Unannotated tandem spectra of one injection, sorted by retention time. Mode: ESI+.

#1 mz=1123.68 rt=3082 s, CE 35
strong (>30%): 1065.60
medium (5-30%): 994.60 1105.66
weak (<5%): 863.40 898.57 948.59 1037.62 1061.70 1066.64 1095.67

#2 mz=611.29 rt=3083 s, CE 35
strong (>30%): 397.30 398.32 399.27 448.25 449.25 450.23
medium (5-30%): 195.07 196.09 366.26 367.24 437.25 438.20 578.17 579.27

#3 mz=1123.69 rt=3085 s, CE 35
strong (>30%): 1065.61
medium (5-30%): 994.57 1105.62
weak (<5%): 863.55 898.52 948.61 1037.62 1061.71 1066.58 1095.65

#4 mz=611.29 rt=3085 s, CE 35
strong (>30%): 397.30 398.32 448.30 449.29 450.27
medium (5-30%): 195.08 366.29 368.22 369.22 399.28 436.27 437.25 578.31 579.27

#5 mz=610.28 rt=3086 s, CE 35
strong (>30%): 397.29 448.23 449.25
medium (5-30%): 195.09 236.20 365.32 366.26 368.22 398.28 436.18 577.29 578.28
weak (<5%): 437.25 592.25

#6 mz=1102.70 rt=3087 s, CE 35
strong (>30%): 647.32 665.31 666.32
medium (5-30%): 339.19 485.31 486.31 607.31 648.33 891.39 892.38 1043.44 1044.43 1083.69 1084.63

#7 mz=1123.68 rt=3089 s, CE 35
strong (>30%): 1065.61
medium (5-30%): 994.60 1105.65
weak (<5%): 863.49 898.58 948.59 1037.66 1061.67 1066.60 1095.64 1106.71

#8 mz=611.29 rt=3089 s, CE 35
strong (>30%): 397.28 398.28 399.27 449.22 450.23 579.28
medium (5-30%): 195.05 196.10 366.25 367.23 437.22 438.29 448.26 578.42

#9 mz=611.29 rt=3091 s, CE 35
strong (>30%): 397.24 398.27 399.26 448.25 449.24 450.20 579.28
medium (5-30%): 195.10 196.07 366.29 369.20 437.20 438.20 578.33

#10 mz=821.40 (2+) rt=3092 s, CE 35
strong (>30%): 668.57 682.50 739.04 804.26 812.75 813.54 1169.50 1226.48 1246.58
medium (5-30%): 677.12 733.61 799.18 1133.55 1227.56

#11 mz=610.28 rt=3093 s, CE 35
strong (>30%): 397.23 448.20
medium (5-30%): 195.11 236.20 365.30 366.28 368.19 398.27 436.19 449.23 577.31 578.29
weak (<5%): 437.29 592.24

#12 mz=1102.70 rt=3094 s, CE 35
strong (>30%): 665.29 666.32
medium (5-30%): 339.18 485.30 486.30 607.29 647.32 648.36 891.43 892.43 1043.45 1044.43 1083.59 1084.59

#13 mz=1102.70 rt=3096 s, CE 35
strong (>30%): 665.31 666.30
medium (5-30%): 339.16 485.31 486.30 607.24 647.33 648.36 891.55 892.50 1043.39 1044.44 1083.63 1084.67

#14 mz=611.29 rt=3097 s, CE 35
strong (>30%): 397.28 398.29 399.29 448.24 449.21 450.22
medium (5-30%): 195.06 366.23 367.19 369.23 437.17 438.19 578.30 579.28

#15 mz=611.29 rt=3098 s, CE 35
strong (>30%): 397.28 398.29 399.30 448.25 449.25 450.23 579.28
medium (5-30%): 195.08 196.10 366.24 367.21 437.24 438.30 578.30

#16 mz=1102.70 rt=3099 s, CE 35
strong (>30%): 665.30 666.39
medium (5-30%): 339.13 485.32 486.26 504.21 607.32 647.30 648.40 892.36 1043.45 1044.45 1083.60 1084.66

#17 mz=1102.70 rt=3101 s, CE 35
strong (>30%): 665.29 666.31
medium (5-30%): 339.18 485.32 486.27 607.27 647.34 648.34 891.39 892.40 1043.43 1044.56 1083.61 1084.58

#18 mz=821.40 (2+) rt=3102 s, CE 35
strong (>30%): 668.55 682.47 725.01 733.61 739.05 799.19 804.61 812.36 813.08 1133.51 1169.45 1226.48 1246.59
medium (5-30%): 1227.57

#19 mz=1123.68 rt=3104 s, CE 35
strong (>30%): 1065.65
medium (5-30%): 994.60 1105.66
weak (<5%): 863.48 898.62 948.64 1037.64 1061.72 1066.63 1095.64 1106.70

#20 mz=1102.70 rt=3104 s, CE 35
strong (>30%): 665.28 666.37
medium (5-30%): 339.17 485.29 486.26 607.31 647.32 648.27 891.56 892.43 1043.44 1044.50 1083.57 1084.60

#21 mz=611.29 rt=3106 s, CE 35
strong (>30%): 397.25 398.26 399.26 448.28 449.24 450.21
medium (5-30%): 195.07 196.20 366.35 369.27 437.16 438.20 578.31 579.36

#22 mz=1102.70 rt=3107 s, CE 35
strong (>30%): 647.32 665.28 666.33
medium (5-30%): 339.18 485.34 486.30 607.31 648.40 891.45 892.41 1043.44 1044.53 1083.56 1084.71

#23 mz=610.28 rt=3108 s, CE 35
strong (>30%): 397.28 448.25
medium (5-30%): 195.13 236.20 365.24 368.21 398.29 436.14 449.22 577.28 578.29
weak (<5%): 366.24 437.18 592.27

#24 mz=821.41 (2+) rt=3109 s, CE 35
strong (>30%): 668.52 682.55 725.14 733.61 739.02 799.14 804.21 812.38 813.09 1133.54 1169.48 1226.51 1246.62
medium (5-30%): 690.99

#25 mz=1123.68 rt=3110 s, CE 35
strong (>30%): 1065.61
medium (5-30%): 994.59 1105.64
weak (<5%): 863.47 898.53 948.59 1037.68 1061.64 1066.70 1095.63

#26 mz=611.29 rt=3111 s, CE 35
strong (>30%): 397.25 398.25 399.26 448.22 449.23 450.22
medium (5-30%): 195.07 196.10 365.34 366.27 369.23 437.20 578.35 579.29

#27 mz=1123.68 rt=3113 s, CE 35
strong (>30%): 1065.66
medium (5-30%): 994.60 1105.65
weak (<5%): 863.45 898.56 948.61 1037.72 1061.60 1066.68 1095.63

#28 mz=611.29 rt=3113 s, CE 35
strong (>30%): 397.26 398.25 399.33 448.26 449.25 450.21
medium (5-30%): 195.07 366.21 367.30 369.22 437.18 438.19 578.34 579.31

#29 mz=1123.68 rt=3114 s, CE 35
strong (>30%): 1065.62
medium (5-30%): 994.57 1105.64
weak (<5%): 863.40 898.54 948.68 1037.60 1061.81 1066.67 1095.68

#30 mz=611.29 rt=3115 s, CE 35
strong (>30%): 397.28 398.29 448.24 449.24 450.22
medium (5-30%): 195.07 196.10 366.29 369.24 399.24 436.23 437.22 578.29 579.32

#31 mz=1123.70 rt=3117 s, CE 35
strong (>30%): 1065.64
medium (5-30%): 994.63 1105.67
weak (<5%): 863.45 898.56 948.57 1037.66 1061.74 1066.62 1095.65 1106.78

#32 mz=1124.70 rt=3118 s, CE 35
strong (>30%): 1065.68 1066.66
medium (5-30%): 994.61 995.65 1105.67 1106.66
weak (<5%): 863.54 864.62 898.49 1037.64 1038.68 1061.75 1095.65 1096.64

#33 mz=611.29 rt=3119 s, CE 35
strong (>30%): 397.24 398.23 399.24 448.20 449.20 450.22 579.32
medium (5-30%): 195.08 196.07 366.22 369.22 437.17 438.22 578.30

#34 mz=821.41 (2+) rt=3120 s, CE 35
strong (>30%): 668.31 668.91 682.43 733.62 739.02 799.17 804.57 812.42 813.05 1133.50 1169.49 1226.50 1227.59 1246.61

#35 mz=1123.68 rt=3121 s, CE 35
strong (>30%): 1065.65
medium (5-30%): 994.60 1105.68
weak (<5%): 863.55 898.50 948.60 1037.66 1061.74 1066.66 1095.73

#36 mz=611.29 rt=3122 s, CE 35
strong (>30%): 397.23 398.26 399.26 448.25 449.25 450.22
medium (5-30%): 195.09 196.10 366.28 369.23 436.19 437.21 578.22 579.27

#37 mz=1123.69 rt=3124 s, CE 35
strong (>30%): 1065.63
medium (5-30%): 994.60 1105.64
weak (<5%): 863.47 898.55 948.66 1037.65 1061.68 1066.59 1095.63

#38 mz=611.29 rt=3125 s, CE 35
strong (>30%): 397.29 398.30 399.30 448.36 449.28 450.24
medium (5-30%): 195.07 196.11 366.25 369.18 437.22 438.30 578.29 579.27

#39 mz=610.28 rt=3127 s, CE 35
strong (>30%): 397.31 448.26
medium (5-30%): 195.11 236.21 365.28 368.18 398.29 436.17 449.26 577.28 578.28
weak (<5%): 366.27 437.31 592.25

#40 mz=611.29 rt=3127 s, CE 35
strong (>30%): 397.24 398.30 399.28 448.22 449.25 450.23
medium (5-30%): 195.06 196.12 366.31 369.24 437.22 438.27 578.43 579.36

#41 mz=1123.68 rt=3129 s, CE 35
strong (>30%): 1065.64
medium (5-30%): 994.57 1105.65
weak (<5%): 863.51 898.58 948.63 1037.64 1061.67 1066.70 1095.66

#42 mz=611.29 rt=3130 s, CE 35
strong (>30%): 397.25 398.27 399.29 448.29 449.28 450.27
medium (5-30%): 195.10 196.11 366.30 369.22 436.24 437.22 578.23 579.26

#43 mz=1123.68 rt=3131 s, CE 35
strong (>30%): 1065.61
medium (5-30%): 994.55 1105.64
weak (<5%): 863.58 898.60 948.62 1037.63 1061.70 1066.68 1095.65

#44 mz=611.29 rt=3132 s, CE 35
strong (>30%): 397.28 398.29 448.25 449.24 450.23
medium (5-30%): 195.05 196.12 366.27 369.22 399.30 436.24 437.20 578.25 579.29

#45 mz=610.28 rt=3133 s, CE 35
strong (>30%): 397.29 448.24
medium (5-30%): 195.10 236.21 365.26 368.26 398.28 436.18 449.23 577.28 578.30
weak (<5%): 366.28 437.30 592.29

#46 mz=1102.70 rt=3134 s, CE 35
strong (>30%): 665.26 666.33 1084.59
medium (5-30%): 339.24 485.27 486.27 607.31 647.31 648.40 892.37 971.41 1043.41 1044.48 1083.55

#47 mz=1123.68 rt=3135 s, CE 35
strong (>30%): 1065.64
medium (5-30%): 994.57 1105.63
weak (<5%): 863.41 898.61 948.59 1037.63 1061.70 1066.70 1095.62 1106.74

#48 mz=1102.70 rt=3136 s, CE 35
strong (>30%): 665.26 666.29
medium (5-30%): 339.13 485.33 486.29 504.30 607.31 647.32 648.35 892.42 1043.45 1044.46 1083.58 1084.56

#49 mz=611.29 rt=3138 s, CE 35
strong (>30%): 397.28 398.30 399.27 448.25 449.25 450.22
medium (5-30%): 195.05 366.29 369.21 436.20 437.20 438.23 578.32 579.36

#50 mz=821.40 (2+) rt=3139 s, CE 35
strong (>30%): 668.56 677.09 682.52 733.64 738.99 799.17 804.24 812.35 812.95 1133.53 1169.49 1226.51 1227.56 1246.61

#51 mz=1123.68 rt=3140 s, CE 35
strong (>30%): 1065.61
medium (5-30%): 994.60 1105.63
weak (<5%): 863.52 898.53 948.61 1037.65 1061.67 1066.63 1095.65

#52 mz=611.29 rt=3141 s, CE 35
strong (>30%): 397.27 398.29 448.28 449.27 450.24
medium (5-30%): 195.08 365.27 366.25 369.23 399.29 436.26 437.24 578.25 579.38

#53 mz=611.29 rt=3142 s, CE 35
strong (>30%): 397.26 398.27 399.29 448.23 449.23 450.23
medium (5-30%): 195.07 196.09 366.29 369.24 436.23 437.21 578.28 579.27

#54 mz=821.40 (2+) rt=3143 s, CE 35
strong (>30%): 668.53 682.50 725.04 739.00 799.05 804.56 812.72 1133.57 1169.54 1226.51 1246.65
medium (5-30%): 691.12 733.61 1227.57

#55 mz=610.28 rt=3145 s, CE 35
strong (>30%): 397.28 448.21
medium (5-30%): 195.11 236.15 365.25 368.25 398.29 436.12 449.22 577.27 578.27
weak (<5%): 366.28 437.17 592.27

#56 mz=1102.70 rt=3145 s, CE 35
strong (>30%): 665.30 666.40
medium (5-30%): 339.14 485.30 486.28 607.30 647.28 648.38 891.41 892.36 1043.44 1044.48 1083.59 1084.68

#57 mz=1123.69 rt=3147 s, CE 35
strong (>30%): 1065.64
medium (5-30%): 994.62 1105.68
weak (<5%): 863.53 898.54 948.62 1037.64 1061.70 1066.60 1095.66 1106.62

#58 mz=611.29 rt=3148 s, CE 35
strong (>30%): 397.25 398.27 399.29 448.22 449.27 450.29
medium (5-30%): 195.08 366.25 367.23 369.22 437.21 438.27 578.28 579.29

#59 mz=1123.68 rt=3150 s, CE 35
strong (>30%): 1065.64
medium (5-30%): 994.61 1105.66
weak (<5%): 863.45 898.54 948.61 1037.66 1061.74 1066.60 1095.66

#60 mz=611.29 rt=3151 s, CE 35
strong (>30%): 397.26 398.29 399.26 448.21 449.23 450.23
medium (5-30%): 195.16 366.30 367.34 369.23 436.22 437.20 578.25 579.33

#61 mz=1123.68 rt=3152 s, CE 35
strong (>30%): 1065.63
medium (5-30%): 994.59 1105.68
weak (<5%): 863.50 898.54 948.60 1037.63 1061.67 1066.68 1095.63

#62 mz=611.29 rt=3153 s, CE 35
strong (>30%): 397.26 398.30 399.27 448.27 449.30 450.34
medium (5-30%): 195.07 196.09 366.21 369.22 436.26 437.24 578.21 579.26

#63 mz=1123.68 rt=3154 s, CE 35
strong (>30%): 1065.60
medium (5-30%): 994.60 1105.68
weak (<5%): 863.47 898.67 948.64 1037.63 1061.77 1066.65 1095.67 1106.62

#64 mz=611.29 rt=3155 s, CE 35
strong (>30%): 397.25 398.27 399.30 448.23 449.25 450.23 579.31
medium (5-30%): 195.10 366.25 369.20 436.23 437.24 438.31 578.32

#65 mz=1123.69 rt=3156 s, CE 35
strong (>30%): 1065.61
medium (5-30%): 994.58 1105.67
weak (<5%): 863.61 898.49 948.58 1037.61 1061.67 1066.60 1095.64

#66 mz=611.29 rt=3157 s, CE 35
strong (>30%): 397.26 398.25 399.25 448.22 449.21 450.20
medium (5-30%): 195.06 366.24 369.20 436.17 437.18 438.24 578.30 579.28

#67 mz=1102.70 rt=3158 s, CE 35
strong (>30%): 647.32 665.27 666.30
medium (5-30%): 339.17 485.34 486.30 607.29 648.34 891.39 892.39 1043.44 1044.43 1083.60 1084.64

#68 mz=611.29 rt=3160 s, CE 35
strong (>30%): 397.24 398.28 448.26 449.23 450.30
medium (5-30%): 195.08 366.30 368.24 369.22 399.28 436.21 437.21 578.25 579.31

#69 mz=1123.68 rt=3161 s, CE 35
strong (>30%): 1065.63
medium (5-30%): 994.58 1105.60
weak (<5%): 863.49 898.55 948.55 1037.62 1061.69 1066.60 1095.62 1106.73

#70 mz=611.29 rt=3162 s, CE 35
strong (>30%): 397.26 398.30 399.29 448.23 449.24 450.22
medium (5-30%): 195.12 196.12 366.21 369.19 437.24 438.29 578.30 579.29

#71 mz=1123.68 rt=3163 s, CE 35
strong (>30%): 1065.60
medium (5-30%): 994.61 1105.68
weak (<5%): 863.44 898.61 948.71 1037.65 1061.66 1066.63 1095.65

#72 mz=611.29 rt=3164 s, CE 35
strong (>30%): 397.27 398.28 448.23 449.25 450.23
medium (5-30%): 195.09 196.11 366.22 369.25 399.29 436.22 437.23 578.32 579.31

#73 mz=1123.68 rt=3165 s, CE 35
strong (>30%): 1065.64
medium (5-30%): 994.62 1105.66
weak (<5%): 863.47 898.57 948.61 1037.65 1061.69 1066.61 1095.69

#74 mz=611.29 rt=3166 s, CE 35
strong (>30%): 397.25 398.26 448.25 449.24 450.22
medium (5-30%): 195.09 196.10 366.27 369.21 399.29 436.17 437.21 578.24 579.29

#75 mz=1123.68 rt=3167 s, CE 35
strong (>30%): 1065.63
medium (5-30%): 994.60 1105.67
weak (<5%): 863.45 898.65 948.60 1037.60 1061.67 1066.69 1095.61

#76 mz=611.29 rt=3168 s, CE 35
strong (>30%): 397.25 398.27 399.29 448.25 449.27 450.24
medium (5-30%): 195.05 196.09 366.27 369.22 437.22 438.22 578.24 579.29

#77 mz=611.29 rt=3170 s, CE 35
strong (>30%): 397.26 398.30 399.30 448.23 449.24 450.21
medium (5-30%): 195.10 196.09 366.27 436.35 437.26 438.28 578.24 579.30

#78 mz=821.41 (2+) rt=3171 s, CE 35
strong (>30%): 668.23 668.92 677.03 682.52 733.61 739.03 804.21 812.35 813.03 1133.54 1169.49 1170.53 1226.49 1246.63

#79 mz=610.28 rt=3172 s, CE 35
strong (>30%): 397.27 448.24
medium (5-30%): 195.13 236.20 365.28 368.22 398.30 436.17 449.24 577.28 578.28
weak (<5%): 366.28 437.21 592.28

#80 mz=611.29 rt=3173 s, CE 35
strong (>30%): 397.27 398.29 448.27 449.26 450.25
medium (5-30%): 195.08 196.13 366.25 369.23 399.30 436.22 437.20 578.22 579.33

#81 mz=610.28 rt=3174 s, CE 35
strong (>30%): 397.27 398.26 448.25 449.30
medium (5-30%): 195.09 236.19 365.22 366.25 368.26 436.20 437.24 577.33 578.27
weak (<5%): 369.29

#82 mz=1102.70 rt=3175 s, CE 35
strong (>30%): 665.30 666.29
medium (5-30%): 339.27 485.31 486.27 607.24 647.34 648.33 891.43 892.42 1043.43 1044.53 1083.57 1084.56

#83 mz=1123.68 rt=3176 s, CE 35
strong (>30%): 1065.63
medium (5-30%): 994.60 1105.65
weak (<5%): 863.48 898.54 948.62 1037.65 1061.70 1066.62 1095.65

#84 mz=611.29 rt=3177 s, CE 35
strong (>30%): 397.27 398.25 448.25 449.25 450.24
medium (5-30%): 195.09 196.10 366.25 369.21 399.37 436.22 437.23 578.33 579.37

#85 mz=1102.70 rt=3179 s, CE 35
strong (>30%): 665.28 666.39 1084.60
medium (5-30%): 485.30 486.27 487.29 607.36 647.30 648.41 892.50 893.50 971.22 1043.73 1044.48

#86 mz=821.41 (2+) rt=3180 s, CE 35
strong (>30%): 668.44 682.49 690.76 733.76 738.77 804.12 812.75 1133.52 1169.53 1226.50 1227.66 1246.60
medium (5-30%): 478.34 725.51

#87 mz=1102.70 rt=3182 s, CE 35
strong (>30%): 665.28 666.35 1044.37 1084.72
medium (5-30%): 339.18 485.43 486.34 487.32 647.33 648.45 892.42 893.38 971.50 1084.10

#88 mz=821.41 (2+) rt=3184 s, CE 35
strong (>30%): 668.53 682.24 739.08 804.63 812.75 1169.49 1226.50 1246.60
medium (5-30%): 478.26 677.13 725.22 799.18 813.48 1133.45

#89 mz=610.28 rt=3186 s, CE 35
strong (>30%): 397.23 398.23 448.21 449.23
medium (5-30%): 195.08 236.17 365.23 366.23 368.24 369.22 436.14 437.27 577.29 578.33

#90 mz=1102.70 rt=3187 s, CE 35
strong (>30%): 665.32 666.42 1084.62
medium (5-30%): 339.17 485.42 486.32 607.30 608.42 647.24 648.35 892.36 971.36 1044.55
weak (<5%): 746.13

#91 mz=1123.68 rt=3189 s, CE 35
strong (>30%): 1065.62
medium (5-30%): 994.60 1105.63
weak (<5%): 863.47 898.60 948.58 1037.71 1061.67 1066.67 1095.66

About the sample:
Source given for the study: Eucalyptus camaldulensis
Acquired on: LTQ-FT (Thermo Fisher Scientific)
Run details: isolate: KDRI2022_SE32_EC0001; organism: Eucalyptus camaldulensis; tissue: leaf
Dataset: Eucalyptus camaldulensis leaf metabolite analysis
Accession: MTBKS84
